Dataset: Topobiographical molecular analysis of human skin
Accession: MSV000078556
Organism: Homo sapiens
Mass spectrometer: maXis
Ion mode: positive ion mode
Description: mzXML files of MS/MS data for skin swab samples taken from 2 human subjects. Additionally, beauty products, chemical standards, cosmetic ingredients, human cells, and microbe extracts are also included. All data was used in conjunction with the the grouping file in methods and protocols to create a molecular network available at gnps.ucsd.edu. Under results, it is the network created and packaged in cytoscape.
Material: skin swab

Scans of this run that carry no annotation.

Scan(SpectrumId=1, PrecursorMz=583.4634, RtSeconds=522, ms2=[(579.924, 999), (580.925, 830), (580.426, 771), (581.428, 228), (571.911, 226), (173.154, 142), (572.418, 137), (571.411, 129), (581.935, 114), (272.700, 110)])

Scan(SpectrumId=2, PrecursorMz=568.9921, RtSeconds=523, ms2=[(173.153, 999), (233.176, 446), (115.112, 400), (231.195, 388), (269.716, 360), (299.241, 343), (405.320, 286), (444.851, 274), (330.238, 268), (214.155, 263)])

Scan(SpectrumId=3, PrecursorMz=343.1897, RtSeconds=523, ms2=[(163.076, 999), (105.033, 449), (106.037, 137), (164.079, 119), (165.077, 100), (127.110, 66), (123.950, 61), (262.179, 61), (184.047, 58), (309.217, 53)])

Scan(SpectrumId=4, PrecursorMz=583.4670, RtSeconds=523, ms2=[(580.427, 999), (579.925, 767), (580.925, 682), (581.427, 232), (572.416, 181), (115.112, 139), (571.908, 129), (173.153, 121), (571.412, 119), (581.927, 111)])

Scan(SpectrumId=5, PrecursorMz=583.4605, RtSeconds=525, ms2=[(580.428, 999), (579.924, 621), (580.926, 439), (581.432, 283), (571.909, 188), (581.931, 115), (551.478, 104), (572.915, 104), (173.154, 95), (214.155, 86)])

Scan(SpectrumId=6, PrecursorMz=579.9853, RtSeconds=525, ms2=[(577.445, 999), (577.947, 803), (568.935, 460), (569.436, 434), (578.450, 334), (173.154, 251), (571.411, 190), (115.111, 183), (571.914, 163), (569.941, 149)])

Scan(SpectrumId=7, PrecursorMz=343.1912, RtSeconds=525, ms2=[(163.076, 999), (105.033, 301), (164.079, 105), (123.077, 49), (105.894, 48), (119.032, 44), (249.150, 44), (261.119, 44), (307.137, 44), (341.387, 42)])

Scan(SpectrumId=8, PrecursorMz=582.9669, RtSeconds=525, ms2=[(580.424, 999), (579.924, 665), (580.930, 533), (571.911, 227), (581.424, 187), (173.155, 149), (571.418, 143), (243.174, 138), (214.155, 132), (289.233, 78)])

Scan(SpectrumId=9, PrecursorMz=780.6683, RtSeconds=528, ms2=[(365.137, 999), (117.092, 369), (337.101, 353), (366.141, 305), (175.136, 253), (173.156, 189), (231.197, 140), (778.858, 128), (229.109, 124), (417.232, 116)])

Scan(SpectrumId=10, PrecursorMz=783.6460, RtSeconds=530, ms2=[(365.134, 999), (781.601, 715), (781.093, 685), (780.594, 590), (115.111, 196), (173.156, 196), (337.103, 178), (366.138, 172), (117.090, 125), (367.139, 125)])

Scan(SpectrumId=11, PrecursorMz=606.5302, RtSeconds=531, ms2=[(598.460, 999), (365.136, 710), (603.444, 462), (173.152, 438), (298.745, 380), (600.934, 380), (231.192, 363), (597.954, 330), (261.108, 314), (267.159, 314)])

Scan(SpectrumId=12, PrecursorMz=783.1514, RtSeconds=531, ms2=[(780.596, 999), (781.098, 870), (365.134, 850), (781.593, 807), (173.153, 251), (366.143, 195), (115.113, 185), (780.096, 119), (367.142, 116), (563.378, 116)])

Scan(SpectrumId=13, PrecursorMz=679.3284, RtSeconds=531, ms2=[(365.136, 999), (337.105, 539), (366.140, 210), (338.110, 85), (663.456, 59), (367.142, 43)])

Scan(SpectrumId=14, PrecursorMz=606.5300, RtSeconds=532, ms2=[(597.955, 999), (598.458, 696), (365.137, 574), (115.113, 383), (600.429, 354), (598.959, 297), (173.154, 259), (366.137, 239), (233.176, 195), (261.107, 163)])

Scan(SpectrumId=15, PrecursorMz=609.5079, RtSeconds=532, ms2=[(423.361, 999), (606.968, 650), (606.467, 591), (607.466, 362), (597.953, 230), (424.364, 225), (600.434, 192), (607.971, 142), (598.454, 131), (115.112, 91)])

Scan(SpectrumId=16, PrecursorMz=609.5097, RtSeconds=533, ms2=[(606.467, 999), (606.969, 826), (607.468, 492), (423.361, 430), (597.953, 309), (173.154, 293), (607.973, 249), (598.457, 210), (424.367, 170), (231.193, 167)])

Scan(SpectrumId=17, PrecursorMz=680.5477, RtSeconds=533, ms2=[(365.136, 999), (337.106, 612), (366.139, 315), (663.451, 201), (439.203, 114), (383.143, 79), (338.108, 69), (327.075, 61), (664.457, 60), (367.138, 46)])

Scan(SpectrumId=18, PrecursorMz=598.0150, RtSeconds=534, ms2=[(173.154, 999), (269.718, 873), (115.110, 652), (231.193, 631), (243.173, 426), (301.214, 421), (272.201, 416), (174.156, 410), (298.737, 410), (327.761, 347)])

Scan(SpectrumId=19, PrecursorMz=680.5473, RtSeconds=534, ms2=[(365.135, 999), (337.105, 472), (366.139, 222), (663.453, 201), (664.458, 135), (439.205, 104), (338.106, 99), (383.138, 83), (327.078, 74), (367.142, 72)])

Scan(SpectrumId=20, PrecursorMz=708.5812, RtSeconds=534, ms2=[(365.135, 999), (366.139, 252), (663.447, 111), (439.205, 106), (383.139, 65), (367.145, 61), (664.461, 59), (495.265, 43), (327.079, 40)])

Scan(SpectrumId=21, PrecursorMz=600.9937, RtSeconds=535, ms2=[(365.135, 999), (598.452, 592), (597.954, 484), (173.154, 388), (270.221, 377), (301.209, 361), (233.177, 342), (598.953, 292), (117.091, 246), (115.111, 230)])

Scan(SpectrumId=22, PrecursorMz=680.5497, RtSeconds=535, ms2=[(365.136, 999), (337.106, 481), (663.455, 389), (366.138, 254), (664.460, 169), (383.141, 142), (439.202, 95), (327.078, 84), (338.108, 83), (367.142, 61)])

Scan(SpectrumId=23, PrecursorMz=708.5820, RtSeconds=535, ms2=[(365.135, 999), (366.140, 262), (663.452, 225), (383.139, 140), (439.204, 135), (495.260, 64), (664.450, 50), (367.142, 44), (440.201, 41)])

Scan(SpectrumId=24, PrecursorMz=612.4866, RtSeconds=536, ms2=[(609.449, 999), (609.950, 798), (608.947, 656), (610.450, 323), (600.930, 188), (173.154, 185), (243.176, 113), (600.429, 101), (610.948, 95), (601.437, 92)])

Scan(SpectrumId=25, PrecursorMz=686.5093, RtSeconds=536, ms2=[(235.160, 999), (611.429, 937), (239.169, 874), (199.127, 843), (153.130, 812), (609.458, 812), (264.173, 781), (203.122, 718), (261.131, 718), (302.707, 718)])

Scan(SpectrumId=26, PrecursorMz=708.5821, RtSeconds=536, ms2=[(365.136, 999), (366.141, 198), (439.207, 115), (663.454, 89), (664.459, 60), (495.264, 59), (383.141, 54), (367.142, 46)])

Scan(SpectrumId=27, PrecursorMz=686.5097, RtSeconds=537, ms2=[(157.119, 999), (377.235, 924), (665.439, 850), (666.449, 799), (683.427, 750), (255.247, 725), (206.136, 675), (307.262, 675), (235.156, 650), (319.750, 650)])

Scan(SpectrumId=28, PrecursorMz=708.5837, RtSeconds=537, ms2=[(365.137, 999), (366.139, 280), (663.455, 147), (664.455, 146), (439.204, 139), (383.142, 115), (327.080, 84), (440.205, 77), (495.267, 48), (607.391, 40)])

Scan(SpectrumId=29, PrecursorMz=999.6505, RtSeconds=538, ms2=[(337.103, 999), (338.108, 204), (685.434, 201), (686.431, 147), (622.430, 68), (684.446, 68), (998.149, 68), (285.796, 65), (995.306, 65), (341.788, 63)])

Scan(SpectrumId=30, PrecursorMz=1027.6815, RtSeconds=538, ms2=[(365.134, 999), (366.139, 294), (685.432, 131), (686.440, 99), (687.518, 58), (243.095, 54), (343.153, 52), (687.442, 52), (1027.675, 52), (215.069, 49)])

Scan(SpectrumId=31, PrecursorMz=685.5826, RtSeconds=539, ms2=[(552.324, 999), (497.274, 941), (665.462, 749), (609.396, 730), (664.452, 672), (275.211, 653), (141.118, 615), (553.334, 615), (337.104, 576), (676.990, 557)])

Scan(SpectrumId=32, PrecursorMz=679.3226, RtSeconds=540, ms2=[(365.136, 999), (337.105, 497), (663.453, 237), (366.140, 221), (338.108, 169), (664.458, 121), (439.204, 59), (383.140, 58), (327.080, 57)])

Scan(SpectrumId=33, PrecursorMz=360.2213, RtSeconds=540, ms2=[(163.075, 999), (105.033, 404), (164.078, 115)])

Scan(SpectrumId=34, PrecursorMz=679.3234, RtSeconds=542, ms2=[(365.136, 999), (337.105, 465), (366.139, 246), (338.107, 132), (663.454, 106), (383.138, 62), (367.140, 58), (664.461, 43), (439.207, 40)])

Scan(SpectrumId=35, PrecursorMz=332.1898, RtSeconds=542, ms2=[(149.060, 999), (105.033, 262), (150.064, 133), (295.186, 79), (107.968, 52), (248.109, 44), (106.039, 42)])

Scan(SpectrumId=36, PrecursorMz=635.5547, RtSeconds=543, ms2=[(626.979, 999), (627.473, 860), (337.113, 709), (627.971, 685), (231.192, 523), (175.131, 476), (629.441, 395), (115.110, 337), (549.444, 325), (394.823, 314)])

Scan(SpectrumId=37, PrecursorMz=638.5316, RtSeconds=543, ms2=[(635.488, 999), (635.992, 822), (636.487, 585), (629.458, 241), (309.231, 223), (617.464, 195), (627.479, 195), (626.979, 181), (636.996, 181), (173.155, 177)])

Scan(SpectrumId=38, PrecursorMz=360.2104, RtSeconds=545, ms2=[(163.075, 999), (105.034, 272), (164.079, 168), (106.036, 43)])

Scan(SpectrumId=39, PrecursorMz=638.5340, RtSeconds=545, ms2=[(635.991, 999), (635.490, 733), (636.495, 575), (636.994, 195), (626.976, 184), (627.473, 156), (173.153, 147), (117.091, 98), (627.979, 97), (231.196, 89)])

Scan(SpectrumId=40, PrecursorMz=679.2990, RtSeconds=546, ms2=[(365.135, 999), (337.105, 414), (366.140, 259), (338.106, 104), (663.449, 68), (367.140, 47)])

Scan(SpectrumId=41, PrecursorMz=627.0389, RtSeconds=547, ms2=[(173.153, 999), (231.192, 819), (233.175, 510), (175.135, 445), (269.721, 431), (327.755, 431), (115.111, 409), (251.183, 388), (272.196, 374), (625.136, 352)])

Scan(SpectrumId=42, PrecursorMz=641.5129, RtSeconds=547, ms2=[(638.468, 999), (637.967, 823), (638.971, 476), (639.470, 175), (173.155, 94), (630.457, 80), (629.956, 78), (629.456, 74), (639.967, 70), (115.111, 49)])

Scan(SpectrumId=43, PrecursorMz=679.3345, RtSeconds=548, ms2=[(365.136, 999), (337.105, 449), (366.139, 216), (338.109, 107)])

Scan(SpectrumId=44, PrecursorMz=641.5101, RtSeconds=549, ms2=[(638.471, 999), (637.966, 684), (638.971, 379), (639.472, 171), (173.153, 74), (629.953, 65), (639.974, 61), (629.450, 53), (115.112, 50), (301.223, 48)])

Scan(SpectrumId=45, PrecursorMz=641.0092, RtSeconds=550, ms2=[(637.970, 999), (638.469, 801), (638.971, 557), (639.472, 241), (629.952, 74), (173.153, 73), (272.197, 63), (629.460, 62), (115.113, 49), (231.195, 43)])

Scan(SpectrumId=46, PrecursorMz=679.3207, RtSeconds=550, ms2=[(365.135, 999), (337.106, 628), (366.139, 335), (338.108, 110), (367.141, 56)])

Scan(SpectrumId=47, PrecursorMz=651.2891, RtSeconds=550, ms2=[(337.105, 999), (338.109, 274), (339.112, 103)])

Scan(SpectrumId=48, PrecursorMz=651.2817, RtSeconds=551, ms2=[(337.105, 999), (338.107, 326), (339.106, 69), (175.133, 62), (648.524, 61), (649.426, 54), (648.440, 49), (323.287, 47), (215.160, 44), (365.132, 42)])

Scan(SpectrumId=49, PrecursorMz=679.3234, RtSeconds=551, ms2=[(365.136, 999), (337.105, 435), (366.141, 275), (338.107, 103)])

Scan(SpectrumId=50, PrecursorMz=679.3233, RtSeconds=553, ms2=[(365.137, 999), (337.106, 549), (366.141, 262), (338.109, 84), (367.139, 44)])

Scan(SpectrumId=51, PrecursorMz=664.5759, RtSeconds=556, ms2=[(656.501, 999), (656.003, 931), (115.113, 903), (173.155, 643), (661.982, 507), (656.997, 493), (270.724, 438), (661.477, 424), (411.260, 370), (417.801, 370)])

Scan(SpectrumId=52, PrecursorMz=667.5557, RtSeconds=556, ms2=[(665.008, 999), (664.514, 813), (665.512, 558), (666.018, 307), (173.155, 277), (117.091, 196), (656.511, 189), (665.132, 160), (272.197, 150), (655.994, 140)])

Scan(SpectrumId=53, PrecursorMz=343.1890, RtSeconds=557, ms2=[(163.075, 999), (105.034, 483), (164.077, 189), (341.272, 96), (135.038, 70), (309.208, 67), (120.964, 64), (179.000, 58), (327.193, 58), (163.112, 55)])

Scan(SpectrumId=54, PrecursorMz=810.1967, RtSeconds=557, ms2=[(173.156, 999), (365.137, 659), (369.256, 477), (808.615, 431), (115.111, 386), (231.194, 386), (700.461, 375), (366.141, 341), (200.122, 318), (807.555, 307)])

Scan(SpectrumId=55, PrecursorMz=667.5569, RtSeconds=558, ms2=[(665.010, 999), (664.509, 850), (665.513, 575), (666.008, 173), (173.153, 156), (656.499, 117), (655.997, 95), (115.113, 72), (117.091, 71), (231.195, 68)])

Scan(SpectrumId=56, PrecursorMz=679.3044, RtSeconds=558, ms2=[(365.135, 999), (337.105, 369), (366.140, 235), (338.111, 132)])

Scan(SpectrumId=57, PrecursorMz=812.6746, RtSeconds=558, ms2=[(810.117, 999), (809.612, 603), (810.623, 373), (365.139, 273), (811.106, 230), (173.155, 210), (175.137, 158), (115.109, 144), (337.109, 126), (185.154, 123)])

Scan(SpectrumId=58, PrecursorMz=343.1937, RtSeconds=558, ms2=[(163.075, 999), (105.034, 331), (164.080, 166), (106.035, 83), (201.124, 81), (107.968, 54), (227.171, 52), (341.245, 52), (165.083, 50), (166.076, 46)])

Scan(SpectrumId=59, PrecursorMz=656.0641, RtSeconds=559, ms2=[(338.109, 999), (173.153, 659), (337.104, 643), (298.738, 497), (339.106, 448), (233.174, 335), (115.112, 329), (299.242, 313), (653.523, 292), (511.882, 286)])

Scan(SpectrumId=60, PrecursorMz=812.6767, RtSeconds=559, ms2=[(810.117, 999), (809.619, 778), (365.136, 584), (810.622, 474), (366.138, 205), (117.092, 196), (173.153, 180), (811.117, 178), (337.108, 135), (233.173, 126)])

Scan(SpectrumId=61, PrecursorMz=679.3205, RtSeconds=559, ms2=[(365.137, 999), (337.107, 481), (366.139, 296), (338.108, 158), (367.139, 53)])

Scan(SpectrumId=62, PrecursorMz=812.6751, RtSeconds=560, ms2=[(810.114, 999), (365.137, 757), (809.610, 701), (810.618, 517), (811.113, 240), (499.336, 134), (117.093, 120), (366.141, 120), (173.154, 108), (337.104, 87)])

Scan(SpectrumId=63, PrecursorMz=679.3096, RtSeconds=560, ms2=[(365.136, 999), (337.104, 493), (366.139, 234), (338.108, 115), (367.142, 53)])

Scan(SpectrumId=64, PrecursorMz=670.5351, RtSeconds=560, ms2=[(667.491, 999), (666.988, 960), (667.989, 684), (668.494, 234), (668.993, 100), (173.153, 75), (658.984, 64), (115.111, 58), (117.090, 52), (243.175, 49)])

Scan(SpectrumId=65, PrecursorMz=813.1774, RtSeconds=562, ms2=[(810.117, 999), (809.615, 779), (811.110, 500), (810.617, 452), (365.135, 381), (173.151, 362), (115.111, 256), (499.350, 212), (811.622, 208), (174.158, 146)])

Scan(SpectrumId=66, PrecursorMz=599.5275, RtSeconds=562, ms2=[(411.361, 999), (412.366, 350), (295.189, 244), (413.367, 109), (135.115, 104), (253.198, 89), (365.135, 89), (285.240, 79), (273.193, 74), (143.088, 62)])

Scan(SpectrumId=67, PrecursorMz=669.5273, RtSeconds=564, ms2=[(666.986, 999), (667.489, 936), (667.986, 390), (173.153, 175), (665.522, 82), (666.008, 65), (309.282, 64), (115.114, 57), (243.175, 56), (365.139, 54)])

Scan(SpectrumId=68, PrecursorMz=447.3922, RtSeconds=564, ms2=[(149.023, 999), (167.033, 284), (365.136, 159), (150.025, 131), (142.166, 67), (151.029, 55), (168.035, 54), (192.946, 54), (107.966, 48), (121.027, 48)])

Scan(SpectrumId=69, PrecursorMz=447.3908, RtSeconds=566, ms2=[(149.023, 999), (365.135, 660), (167.035, 192), (195.122, 184), (226.951, 130), (160.963, 105), (252.883, 105), (307.187, 105), (218.918, 100), (284.185, 100)])

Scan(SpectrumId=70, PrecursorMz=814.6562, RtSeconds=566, ms2=[(812.593, 999), (812.092, 886), (813.102, 581), (365.140, 208), (811.123, 151), (810.617, 149), (173.154, 139), (366.134, 118), (811.619, 104), (337.101, 85)])

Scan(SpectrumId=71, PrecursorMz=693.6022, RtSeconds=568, ms2=[(381.111, 999), (691.465, 782), (365.138, 640), (115.110, 628), (685.511, 628), (175.137, 589), (382.110, 589), (414.811, 538), (686.021, 525), (173.154, 513)])

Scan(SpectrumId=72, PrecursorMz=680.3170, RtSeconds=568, ms2=[(365.136, 999), (337.106, 545), (366.138, 203), (338.108, 103)])

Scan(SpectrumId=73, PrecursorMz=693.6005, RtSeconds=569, ms2=[(381.107, 999), (173.153, 931), (117.091, 878), (685.019, 797), (115.115, 716), (175.131, 554), (691.505, 513), (353.079, 500), (337.104, 486), (686.021, 459)])

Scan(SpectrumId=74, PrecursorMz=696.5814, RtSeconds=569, ms2=[(693.529, 999), (694.032, 655), (694.531, 400), (695.032, 148), (687.495, 101), (685.018, 94), (117.091, 81), (115.110, 76), (173.154, 76), (688.007, 73)])

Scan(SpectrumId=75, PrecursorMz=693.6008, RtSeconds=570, ms2=[(685.523, 999), (685.018, 868), (173.155, 811), (117.091, 628), (115.111, 451), (365.146, 399), (353.075, 388), (233.172, 342), (686.022, 325), (175.135, 308)])

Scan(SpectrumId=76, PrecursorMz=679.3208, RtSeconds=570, ms2=[(365.136, 999), (337.106, 639), (366.141, 284), (338.108, 88), (367.140, 66), (339.112, 55)])

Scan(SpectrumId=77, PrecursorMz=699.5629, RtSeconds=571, ms2=[(696.510, 999), (696.007, 810), (697.014, 542), (697.510, 190), (115.113, 62), (173.154, 61), (698.012, 59), (688.007, 48), (365.139, 45), (163.076, 43)])

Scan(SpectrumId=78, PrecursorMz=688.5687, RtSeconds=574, ms2=[(173.153, 999), (686.020, 639), (233.172, 577), (685.516, 502), (175.133, 366), (298.744, 354), (356.780, 354), (115.110, 323), (270.224, 323), (301.220, 323)])

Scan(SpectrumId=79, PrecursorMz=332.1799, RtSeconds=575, ms2=[(149.060, 999), (105.033, 478), (150.064, 113), (74.951, 49), (106.034, 49), (107.969, 49), (295.179, 49), (123.937, 47), (130.872, 47)])

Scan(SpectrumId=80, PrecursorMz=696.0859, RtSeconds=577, ms2=[(694.031, 999), (693.530, 832), (694.534, 540), (173.153, 215), (685.020, 99), (117.091, 93), (685.524, 74), (381.113, 53), (231.195, 46), (298.738, 44)])

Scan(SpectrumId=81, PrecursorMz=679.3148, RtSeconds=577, ms2=[(365.135, 999), (337.105, 539), (366.139, 273), (338.107, 87), (339.107, 45)])

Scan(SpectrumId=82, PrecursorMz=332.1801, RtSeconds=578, ms2=[(149.061, 999), (105.033, 414), (150.064, 185), (198.953, 47), (295.189, 47), (151.071, 43), (107.969, 41), (155.980, 41)])

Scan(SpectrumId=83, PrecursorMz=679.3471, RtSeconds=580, ms2=[(365.136, 999), (337.105, 528), (366.140, 240), (338.108, 142), (367.139, 42)])

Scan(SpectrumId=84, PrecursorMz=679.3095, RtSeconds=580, ms2=[(365.137, 999), (337.106, 353), (366.139, 224), (338.109, 87), (367.142, 66)])

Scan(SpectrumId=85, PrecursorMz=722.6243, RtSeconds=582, ms2=[(381.109, 999), (173.155, 938), (283.262, 908), (307.265, 863), (115.111, 817), (175.133, 817), (714.034, 772), (720.634, 681), (284.265, 666), (231.201, 605)])

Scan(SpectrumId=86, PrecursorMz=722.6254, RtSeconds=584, ms2=[(173.154, 999), (381.112, 313), (714.033, 298), (715.044, 266), (233.179, 230), (717.015, 230), (382.118, 226), (719.611, 215), (231.201, 205), (117.089, 194)])

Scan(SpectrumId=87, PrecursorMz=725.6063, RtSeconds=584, ms2=[(723.054, 999), (722.550, 947), (723.557, 591), (724.057, 265), (173.154, 220), (117.090, 136), (115.110, 122), (714.531, 103), (231.197, 100), (715.033, 97)])

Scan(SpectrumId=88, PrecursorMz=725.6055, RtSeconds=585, ms2=[(722.553, 999), (723.055, 867), (723.558, 645), (724.056, 212), (381.108, 100), (173.154, 97), (115.112, 96), (117.091, 75), (231.196, 71), (714.538, 68)])

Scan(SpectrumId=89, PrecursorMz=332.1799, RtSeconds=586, ms2=[(149.060, 999), (105.034, 229), (150.064, 121)])

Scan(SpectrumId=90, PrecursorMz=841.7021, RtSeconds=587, ms2=[(839.135, 999), (838.639, 791), (839.633, 465), (840.137, 465), (115.116, 216), (175.130, 183), (117.091, 159), (839.764, 159), (830.121, 155), (830.631, 151)])

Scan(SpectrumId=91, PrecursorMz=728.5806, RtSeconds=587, ms2=[(725.533, 999), (725.032, 477), (726.035, 432), (726.533, 183), (115.111, 75), (727.039, 63), (173.156, 50), (231.198, 47)])

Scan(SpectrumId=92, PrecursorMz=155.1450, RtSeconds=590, ms2=[(126.101, 999), (112.087, 813), (116.970, 558)])

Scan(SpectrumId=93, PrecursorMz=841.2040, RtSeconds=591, ms2=[(839.137, 999), (838.634, 777), (839.641, 341), (173.150, 185), (839.694, 160), (117.093, 132), (837.678, 111), (702.851, 107), (174.157, 103), (232.196, 103)])

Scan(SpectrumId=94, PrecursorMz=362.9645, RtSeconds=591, ms2=[(163.075, 999), (105.033, 406), (164.078, 338), (226.949, 177), (106.034, 79), (240.181, 61), (344.159, 61), (217.098, 59), (121.062, 57), (190.942, 57)])

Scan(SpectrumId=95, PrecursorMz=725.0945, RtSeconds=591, ms2=[(722.554, 999), (723.055, 722), (723.557, 461), (381.112, 116), (173.154, 113), (115.112, 106), (117.091, 80), (233.174, 59), (714.041, 46), (337.104, 43)])

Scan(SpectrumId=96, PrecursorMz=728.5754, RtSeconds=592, ms2=[(725.027, 999), (725.534, 761), (726.034, 488), (726.544, 287), (173.157, 132), (369.245, 119), (226.953, 108), (727.049, 108), (115.109, 80), (186.138, 80)])

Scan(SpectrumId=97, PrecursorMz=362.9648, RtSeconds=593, ms2=[(163.075, 999), (106.039, 409), (164.079, 260), (226.952, 138), (105.036, 134), (158.963, 126), (243.096, 118), (140.963, 87), (249.913, 87), (217.086, 75)])

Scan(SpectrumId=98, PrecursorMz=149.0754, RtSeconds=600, ms2=[(105.034, 999), (146.959, 227), (134.929, 198), (130.971, 191), (135.031, 184), (144.982, 149), (104.896, 142), (126.960, 142), (108.964, 135), (130.006, 135)])

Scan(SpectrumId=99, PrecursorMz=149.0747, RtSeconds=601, ms2=[(149.075, 999), (105.044, 320), (106.047, 115), (130.979, 71), (146.973, 63), (130.018, 50), (132.017, 48), (123.100, 46), (88.022, 42), (104.021, 42)])
